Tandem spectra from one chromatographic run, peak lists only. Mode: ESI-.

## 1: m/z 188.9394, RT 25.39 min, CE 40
{188.940, 100}
{56.996, 79}
{59.985, 14}
{142.794, 11}
{64.168, 10}

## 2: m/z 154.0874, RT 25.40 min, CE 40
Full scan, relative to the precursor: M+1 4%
{127.026, 100}
{154.087, 97}
{85.004, 64}
{88.000, 15}
{61.988, 10}
{102.031, 6}
{127.077, 5}
{66.009, 5}

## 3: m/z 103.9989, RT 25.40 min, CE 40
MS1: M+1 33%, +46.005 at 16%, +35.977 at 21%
{94.924, 100}
{61.034, 93}
{58.914, 92}
{55.908, 92}
{97.902, 89}
{55.903, 82}
{64.045, 82}

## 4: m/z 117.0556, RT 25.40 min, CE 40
{99.926, 100}

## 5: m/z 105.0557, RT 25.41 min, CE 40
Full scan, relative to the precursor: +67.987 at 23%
{95.561, 100}
{55.751, 86}
{96.380, 84}
{62.709, 83}
{67.405, 82}
{87.637, 79}
{102.608, 78}

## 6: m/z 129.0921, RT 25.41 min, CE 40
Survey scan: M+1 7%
{129.092, 100}
{124.873, 18}
{76.123, 17}
{53.212, 16}
{50.328, 14}

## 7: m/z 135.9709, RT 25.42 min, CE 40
{135.971, 100}
{109.942, 41}
{70.877, 17}

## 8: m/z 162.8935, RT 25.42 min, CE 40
{162.894, 100}
{116.921, 11}
{133.066, 10}
{56.996, 7}
{145.890, 6}
{122.967, 4}
{147.082, 3}
{61.988, 2}
{119.050, 1}
{60.978, 1}
{130.060, 1}
{135.046, 1}
{118.992, 1}

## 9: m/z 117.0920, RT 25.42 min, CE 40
{99.926, 100}

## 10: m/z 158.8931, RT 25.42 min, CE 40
{158.893, 100}
{115.076, 9}
{97.065, 7}
{113.097, 5}
{92.996, 5}
{78.959, 4}
{101.933, 3}
{63.082, 3}

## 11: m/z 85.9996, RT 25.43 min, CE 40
{86.000, 100}
{77.673, 6}
{60.622, 6}

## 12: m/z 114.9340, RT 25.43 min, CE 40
{114.934, 100}
{97.931, 27}
{75.722, 3}
{95.166, 3}
{85.382, 3}
{52.263, 3}
{63.441, 3}

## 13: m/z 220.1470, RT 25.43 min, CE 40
{220.147, 100}
{205.123, 33}
{148.053, 8}
{205.145, 2}
{55.047, 2}
{55.036, 2}
{154.948, 1}
{55.039, 1}

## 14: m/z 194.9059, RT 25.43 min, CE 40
{181.002, 100}
{177.895, 85}
{135.009, 30}
{178.904, 11}
{153.019, 11}
{125.024, 8}
{117.929, 8}
{160.893, 7}
{107.014, 5}

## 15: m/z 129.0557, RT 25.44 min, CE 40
{125.606, 100}
{55.800, 99}
{87.845, 91}
{78.117, 90}

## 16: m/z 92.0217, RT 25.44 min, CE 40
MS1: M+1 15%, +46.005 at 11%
{75.990, 100}
{75.994, 14}
{74.991, 14}
{85.500, 13}
{69.394, 13}

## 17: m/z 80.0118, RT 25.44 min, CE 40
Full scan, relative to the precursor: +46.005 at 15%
{61.988, 100}
{80.012, 49}
{72.335, 49}

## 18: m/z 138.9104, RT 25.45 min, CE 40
{115.921, 100}
{138.910, 52}
{109.025, 33}

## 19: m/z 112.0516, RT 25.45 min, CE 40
{112.052, 100}
{87.309, 19}
{63.693, 18}
{71.026, 17}
{56.869, 17}

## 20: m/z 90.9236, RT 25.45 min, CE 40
{74.991, 100}
{90.924, 11}
{59.967, 7}

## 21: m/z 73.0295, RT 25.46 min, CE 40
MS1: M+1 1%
{73.029, 100}
{58.863, 2}
{60.791, 2}

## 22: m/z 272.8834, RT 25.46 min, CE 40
{116.929, 100}
{272.883, 34}
{61.988, 12}

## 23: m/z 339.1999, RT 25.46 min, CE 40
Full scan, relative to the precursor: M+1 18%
{339.200, 100}
{183.012, 48}
{304.261, 8}
{270.784, 7}
{80.927, 6}

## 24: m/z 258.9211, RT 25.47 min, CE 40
{258.921, 100}
{214.915, 84}
{240.912, 49}
{204.172, 16}
{192.049, 15}
{250.196, 15}
{52.000, 13}

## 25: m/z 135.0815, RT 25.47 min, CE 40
{135.082, 100}
{99.925, 56}
{104.090, 42}

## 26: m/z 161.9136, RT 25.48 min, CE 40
{115.921, 100}
{161.913, 15}

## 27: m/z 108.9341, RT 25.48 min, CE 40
{90.924, 100}
{82.468, 25}
{56.803, 24}

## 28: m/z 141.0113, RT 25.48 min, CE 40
{141.011, 100}
{68.011, 27}
{94.012, 27}
{74.926, 26}
{64.028, 25}
{62.982, 22}

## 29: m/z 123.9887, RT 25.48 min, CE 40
{113.699, 100}
{79.484, 85}
{52.525, 83}

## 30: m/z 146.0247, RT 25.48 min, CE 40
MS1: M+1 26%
{146.025, 100}
{98.107, 32}
{63.814, 31}
{60.339, 31}
{68.775, 29}
{62.294, 28}
{66.796, 27}
{51.685, 25}

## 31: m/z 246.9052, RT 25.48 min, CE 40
{246.905, 100}
{172.164, 6}
{123.235, 5}
{65.633, 5}

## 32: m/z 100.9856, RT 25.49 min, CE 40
{56.996, 100}
{60.993, 78}
{68.004, 53}
{98.108, 52}

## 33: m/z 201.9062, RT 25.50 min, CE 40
{116.929, 100}
{99.926, 6}

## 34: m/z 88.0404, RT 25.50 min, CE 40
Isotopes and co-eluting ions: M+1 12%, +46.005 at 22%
{88.040, 100}
{81.995, 46}
{84.087, 43}

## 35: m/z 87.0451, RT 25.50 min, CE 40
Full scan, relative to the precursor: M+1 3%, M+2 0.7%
{87.045, 100}
{76.598, 4}

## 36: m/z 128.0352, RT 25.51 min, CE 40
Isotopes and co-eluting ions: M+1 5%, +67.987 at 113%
{128.035, 100}
{94.786, 43}
{83.222, 41}
{111.684, 39}
{58.720, 36}
{91.974, 35}
{68.869, 34}

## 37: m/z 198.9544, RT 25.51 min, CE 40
{198.955, 100}
{93.035, 45}
{180.945, 23}
{106.918, 15}
{61.988, 11}

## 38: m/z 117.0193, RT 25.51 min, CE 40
{99.926, 100}

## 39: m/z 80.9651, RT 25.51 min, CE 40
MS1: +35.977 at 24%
{80.965, 100}
{78.959, 6}
{70.202, 6}
{65.652, 5}
{61.561, 5}

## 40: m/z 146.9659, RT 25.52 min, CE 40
{61.988, 100}
{68.400, 11}
{65.994, 10}

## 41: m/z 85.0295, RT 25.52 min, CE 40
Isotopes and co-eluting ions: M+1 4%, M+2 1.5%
{85.029, 100}
{58.603, 15}

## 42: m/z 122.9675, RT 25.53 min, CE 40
{78.959, 100}
{85.575, 32}
{56.995, 31}
{67.203, 30}
{82.653, 30}

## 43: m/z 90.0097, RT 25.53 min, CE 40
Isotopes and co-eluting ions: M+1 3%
{90.010, 100}
{61.584, 1}
{65.272, 1}
{50.917, 1}

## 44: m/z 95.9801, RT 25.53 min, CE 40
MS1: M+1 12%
{77.970, 100}
{95.980, 37}

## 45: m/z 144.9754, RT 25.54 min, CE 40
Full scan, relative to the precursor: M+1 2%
{88.641, 100}
{93.341, 92}
{52.273, 86}
{74.888, 85}
{102.886, 85}
{76.110, 84}
{63.694, 81}

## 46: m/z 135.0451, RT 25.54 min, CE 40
{135.045, 100}
{99.926, 78}

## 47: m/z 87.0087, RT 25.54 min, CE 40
{78.959, 100}
{75.726, 83}
{74.665, 76}
{61.608, 71}

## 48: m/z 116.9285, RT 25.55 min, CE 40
{100.926, 100}

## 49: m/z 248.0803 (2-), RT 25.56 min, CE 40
{248.080, 100}
{184.002, 74}
{61.988, 11}
{184.505, 10}
{79.958, 7}
{176.995, 7}
{191.010, 6}
{236.833, 6}
{238.047, 5}
{58.355, 4}

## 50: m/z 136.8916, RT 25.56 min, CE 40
{136.892, 100}
{65.001, 20}
{99.926, 9}
{65.890, 8}
{68.042, 8}

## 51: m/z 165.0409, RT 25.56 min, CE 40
{149.010, 100}
{121.030, 50}
{165.042, 25}
{147.893, 7}
{74.991, 6}
{136.053, 5}
{91.022, 5}

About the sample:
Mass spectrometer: Thermo Q Exactive HF-X Orbitrap
Preparation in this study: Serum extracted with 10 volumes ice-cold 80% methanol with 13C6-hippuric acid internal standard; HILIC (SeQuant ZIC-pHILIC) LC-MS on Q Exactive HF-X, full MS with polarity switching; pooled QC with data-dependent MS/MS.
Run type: pooled QC
Method: negative ion data-dependent MS/MS
Sample: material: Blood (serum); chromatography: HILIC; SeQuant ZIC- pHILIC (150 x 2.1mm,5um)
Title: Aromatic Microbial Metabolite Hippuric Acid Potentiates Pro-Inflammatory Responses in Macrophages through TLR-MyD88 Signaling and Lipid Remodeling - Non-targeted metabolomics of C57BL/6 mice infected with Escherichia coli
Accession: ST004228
